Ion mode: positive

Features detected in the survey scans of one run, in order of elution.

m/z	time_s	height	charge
564.558	901	2.8e1	-
588.556	901	1.8e1	-
540.201	901	3.7e1	-
526.536	901	3.0e1	-
632.633	901	2.2e1	-
558.508	901	2.0e1	-
605.564	901	1.8e1	-
102.125	901	1.2e1	-
341.911	901	1.1e1	-
608.606	902	3.0e1	-
520.502	902	2.7e1	-
685.131	902	1.7e1	-
516.460	902	1.4e1	-
145.959	902	5.3e1	-
524.521	902	3.6e1	-
510.509	902	3.5e1	-
485.296	902	2.5e1	-
376.324	902	1.9e1	-
630.603	902	1.8e1	-
246.889	902	1.2e1	-
185.999	902	1.2e1	-
102.088	902	1.0e1	-
622.631	903	3.5e1	-
609.620	903	1.9e1	-
586.546	903	1.7e1	-
583.602	903	1.6e1	-
103.958	903	1.6e1	-
569.603	903	1.5e1	-
559.533	903	1.4e1	-
542.465	903	1.2e1	-
245.882	903	5.2e1	-
594.599	903	3.8e1	-
648.639	903	2.6e1	-
623.651	903	1.9e1	-
586.529	903	1.6e1	-
312.266	903	1.4e1	-
508.491	904	3.1e1	-
117.962	904	3.0e1	-
539.545	904	2.6e1	-
690.688	904	1.7e1	-
499.513	904	1.3e1	-
186.984	904	5.7e1	-
165.994	904	4.5e1	-
284.919	904	4.1e1	-
548.530	904	3.3e1	-
490.436	904	1.9e1	-
522.506	905	3.7e1	-
100.956	905	2.5e1	-
642.601	905	2.4e1	-
563.537	905	1.9e1	-
644.612	905	1.8e1	-
467.289	905	3.6e1	-
560.527	905	3.3e1	-
286.908	905	2.5e1	-
156.993	905	2.4e1	-
676.669	905	2.0e1	-
547.505	905	1.7e1	-
603.573	905	1.3e1	-
113.518	905	1.2e1	-
223.996	906	4.8e1	-
114.019	906	3.8e1	-
113.967	906	2.3e1	-
145.957	906	5.2e1	-
591.577	906	2.1e1	-
241.887	906	2.1e1	-
137.973	906	1.3e1	-
661.649	906	1.1e1	-
534.507	907	3.4e1	-
610.634	907	2.5e1	-
498.503	907	2.5e1	-
484.493	907	2.0e1	-
111.909	907	1.1e1	-
494.477	907	2.9e1	-
124.966	907	1.8e1	-
609.631	907	1.8e1	-
549.532	907	1.5e1	-
453.785	908	4.0e1	-
496.487	908	3.5e1	-
117.965	908	3.2e1	-
497.479	908	2.4e1	-
642.585	908	2.2e1	-
466.441	908	2.0e1	-
470.476	908	1.7e1	-
633.631	908	1.6e1	-
144.986	908	6.4e1	-
604.583	908	3.8e1	-
608.615	908	3.6e1	-
314.286	908	3.4e1	-
496.473	908	3.0e1	-
602.573	908	2.8e1	-
492.456	908	2.2e1	-
605.598	908	2.0e1	-
105.959	908	1.1e1	-
138.979	909	3.7e1	-
506.480	909	3.1e1	-
100.964	909	2.6e1	-
593.580	909	2.3e1	-
623.632	909	2.0e1	-
649.650	909	2.0e1	-
579.573	909	1.9e1	-
521.500	909	1.9e1	-
424.380	909	1.8e1	-
140.960	909	1.7e1	-
647.653	909	1.3e1	-
125.974	909	1.2e1	-
465.272	909	6.0e1	-
520.489	909	4.3e1	-
566.578	909	3.6e1	-
618.607	909	3.0e1	-
508.276	909	2.2e1	-
494.815	909	1.9e1	-
103.963	909	1.6e1	-
564.553	910	4.6e1	1
284.913	910	4.5e1	-
114.017	910	3.6e1	-
596.611	910	3.5e1	-
538.207	910	1.2e1	-
109.518	910	1.1e1	-
142.992	910	4.7e1	-
536.520	910	4.6e1	1
138.983	910	3.5e1	-
551.549	910	3.1e1	-
241.891	910	2.2e1	-
631.601	910	1.4e1	-
385.294	910	1.0e1	-
145.958	911	5.7e1	-
447.259	911	5.3e1	-
101.509	911	4.8e1	-
622.640	911	2.9e1	-
555.590	911	1.4e1	-
664.677	911	2.8e1	-
470.465	911	2.1e1	-
599.538	911	1.5e1	-
481.463	911	1.0e1	-
245.882	912	5.1e1	-
568.585	912	3.6e1	-
110.020	912	3.1e1	-
338.342	912	2.7e1	-
644.612	912	2.5e1	-
381.212	912	2.4e1	-
539.534	912	2.3e1	-
182.193	912	1.9e1	-
519.460	912	1.2e1	-
136.023	912	1.1e1	-
813.166	912	1.0e1	-
536.533	912	5.0e1	-
604.596	912	4.0e1	-
580.590	912	3.9e1	-
540.547	912	3.8e1	-
638.654	912	2.8e1	-
676.678	912	2.4e1	-
586.537	912	2.3e1	-
535.515	912	2.1e1	-
625.650	912	1.5e1	-
700.706	912	1.0e1	-
182.966	913	6.5e1	-
526.541	913	3.5e1	-
634.624	913	3.4e1	-
543.212	913	2.6e1	-
658.624	913	2.3e1	-
630.589	913	2.2e1	-
587.554	913	1.6e1	-
484.381	913	1.1e1	-
562.542	913	4.7e1	-
622.626	913	3.5e1	-
602.568	913	2.7e1	-
469.466	913	1.6e1	-
113.517	913	1.5e1	-
556.469	913	1.0e1	-
648.644	914	4.2e1	-
621.614	914	2.3e1	-
101.965	914	2.3e1	-
544.489	914	2.0e1	-
167.991	914	1.8e1	-
270.094	914	1.5e1	-
109.518	914	1.1e1	-
582.238	914	1.1e1	-
112.969	914	1.1e1	-
510.512	914	4.3e1	-
594.607	914	4.3e1	-
223.990	914	4.3e1	-
560.513	914	3.9e1	-
650.646	914	2.8e1	-
485.292	914	2.8e1	-
482.476	914	2.8e1	-
524.520	915	5.3e1	1
574.528	915	3.5e1	-
484.491	915	2.6e1	-
588.550	915	2.5e1	-
547.508	915	2.4e1	-
651.670	915	1.5e1	-
111.281	915	1.2e1	-
178.994	915	1.0e1	-
620.616	915	4.4e1	-
256.913	915	4.3e1	-
496.502	915	3.9e1	-
616.592	915	2.8e1	-
509.488	915	2.6e1	-
639.674	915	1.5e1	-
245.887	916	5.2e1	-
510.499	916	4.7e1	-
101.011	916	4.4e1	-
508.499	916	3.8e1	-
453.793	916	3.6e1	-
563.544	916	2.5e1	-
302.981	916	2.4e1	-
561.531	916	1.8e1	-
659.627	916	1.8e1	-
523.513	916	1.7e1	-
506.483	916	2.8e1	-
553.548	916	2.3e1	-
593.578	916	2.0e1	-
693.696	916	1.5e1	-
186.983	917	5.3e1	-
590.573	917	4.5e1	-
630.603	917	2.9e1	-
100.961	917	2.4e1	-
658.636	917	2.4e1	-
612.546	917	1.7e1	-
615.569	917	1.5e1	-
284.917	917	4.9e1	-
638.651	917	3.2e1	-
467.279	917	2.9e1	-
630.612	917	2.9e1	-
563.536	917	2.8e1	-
527.541	917	2.1e1	-
688.679	917	1.8e1	-
478.444	917	1.5e1	-
111.277	917	1.3e1	-
554.563	918	4.6e1	-
532.492	918	2.8e1	-
314.286	918	2.6e1	-
156.994	918	2.1e1	-
525.525	918	2.1e1	-
468.469	918	1.8e1	-
594.600	918	4.8e1	-
676.687	918	2.5e1	-
559.141	919	4.3e1	-
648.639	919	2.9e1	-
609.619	919	2.7e1	-
600.557	919	2.7e1	-
518.477	919	1.7e1	-
483.470	919	1.4e1	-
545.494	919	1.2e1	-
576.559	919	5.1e1	-
604.582	919	4.1e1	1
622.634	919	4.0e1	-
610.634	919	3.8e1	-
284.911	919	3.8e1	-
117.964	919	2.9e1	-
591.575	919	2.8e1	-
286.907	919	2.7e1	-
644.605	919	2.7e1	-
597.613	919	2.1e1	-
927.264	919	2.0e1	-
102.508	919	1.9e1	-
726.676	919	1.5e1	-
657.609	919	1.3e1	-
548.522	920	5.3e1	-
582.217	920	3.2e1	-
633.628	920	3.0e1	-
103.956	920	1.8e1	-
380.355	920	1.6e1	-
613.561	920	1.3e1	-
145.958	920	5.6e1	-
241.892	920	2.8e1	-
506.477	920	2.4e1	-
413.283	920	2.0e1	-
633.608	920	1.9e1	-
513.543	920	1.6e1	-
563.546	921	3.3e1	-
537.526	921	3.1e1	-
646.637	921	3.0e1	-
574.549	921	3.0e1	-
700.677	921	2.2e1	-
527.529	921	2.0e1	-
652.677	921	1.9e1	-
675.657	921	1.3e1	-
744.738	921	1.0e1	-
578.570	921	5.0e1	-
245.882	921	4.8e1	-
620.620	921	4.2e1	-
650.662	921	3.7e1	-
142.992	921	3.2e1	-
619.610	921	2.2e1	-
570.491	921	1.4e1	-
616.596	922	3.8e1	-
453.792	922	3.3e1	-
482.469	922	3.2e1	-
678.693	922	2.9e1	-
103.960	922	1.6e1	-
691.664	922	1.1e1	-
560.526	922	4.1e1	-
508.280	922	3.4e1	-
600.550	922	3.0e1	-
441.331	922	2.9e1	-
689.683	922	1.4e1	-
608.612	923	5.2e1	-
524.527	923	4.9e1	-
541.559	923	2.3e1	-
492.458	923	2.2e1	-
611.617	923	2.1e1	-
539.197	923	2.1e1	-
606.595	923	5.5e1	-
646.624	923	3.2e1	-
664.677	923	2.8e1	-
502.435	923	1.4e1	-
524.522	924	5.8e1	-
562.542	924	4.9e1	-
554.574	924	4.4e1	-
314.279	924	2.8e1	-
539.550	924	2.4e1	-
480.465	924	2.3e1	-
698.671	924	1.2e1	-
186.987	924	5.5e1	-
496.492	924	4.2e1	-
142.995	924	3.8e1	-
317.291	924	3.4e1	-
138.985	924	2.9e1	-
593.593	924	2.6e1	-
666.679	924	2.6e1	-
688.687	924	2.1e1	-
125.975	924	1.4e1	-
113.519	924	1.3e1	-
284.914	925	5.6e1	-
335.314	925	4.8e1	1
574.541	925	4.2e1	-
165.994	925	4.2e1	-
596.613	925	4.1e1	-
520.495	925	3.3e1	-
674.658	925	2.9e1	-
619.596	925	2.8e1	-
484.502	925	2.5e1	-
541.550	925	2.3e1	-
465.275	925	2.0e1	-
630.594	925	3.5e1	1
633.622	925	2.6e1	-
567.568	925	2.4e1	-
583.604	925	2.1e1	-
429.324	925	1.9e1	-
576.554	926	5.0e1	-
523.507	926	3.0e1	-
508.291	926	2.8e1	-
549.520	926	2.8e1	-
637.659	926	2.3e1	-
441.338	926	1.8e1	-
369.302	926	1.1e1	-
594.596	926	5.6e1	-
580.592	926	5.3e1	-
528.545	926	2.1e1	-
568.578	927	4.4e1	-
588.551	927	4.3e1	-
494.479	927	3.0e1	-
674.677	927	2.9e1	-
558.509	927	2.3e1	-
182.190	927	2.2e1	-
615.575	927	1.8e1	-
609.377	927	1.3e1	-
102.096	927	1.1e1	-
564.555	928	6.2e1	-
526.535	928	5.0e1	-
622.641	928	4.6e1	1
582.592	928	4.4e1	-
100.957	928	2.4e1	-
561.519	928	2.2e1	-
183.963	928	1.3e1	-
536.524	928	5.7e1	-
522.506	928	4.6e1	-
620.610	928	4.4e1	-
662.669	928	3.3e1	-
665.686	928	2.2e1	-
103.960	928	2.2e1	-
587.527	928	2.1e1	-
556.574	928	1.6e1	-
564.563	929	6.3e1	-
554.563	929	5.8e1	-
186.983	929	5.5e1	-
646.645	929	3.0e1	-
506.472	929	2.8e1	-
589.547	929	2.1e1	-
117.960	929	2.0e1	-
562.536	929	5.4e1	-
602.575	929	3.5e1	-
525.528	929	2.4e1	-
167.990	929	2.2e1	-
928.273	929	1.2e1	-
616.581	930	4.3e1	-
496.491	930	3.7e1	-
546.512	930	3.4e1	-
556.462	930	1.3e1	-
636.646	930	4.3e1	-
498.507	930	3.2e1	-
675.665	930	2.5e1	-
547.503	930	1.8e1	-
498.499	931	2.9e1	-
535.498	931	2.6e1	-
647.644	931	2.5e1	-
702.699	931	2.0e1	-
513.523	931	1.7e1	-
422.374	931	1.4e1	-
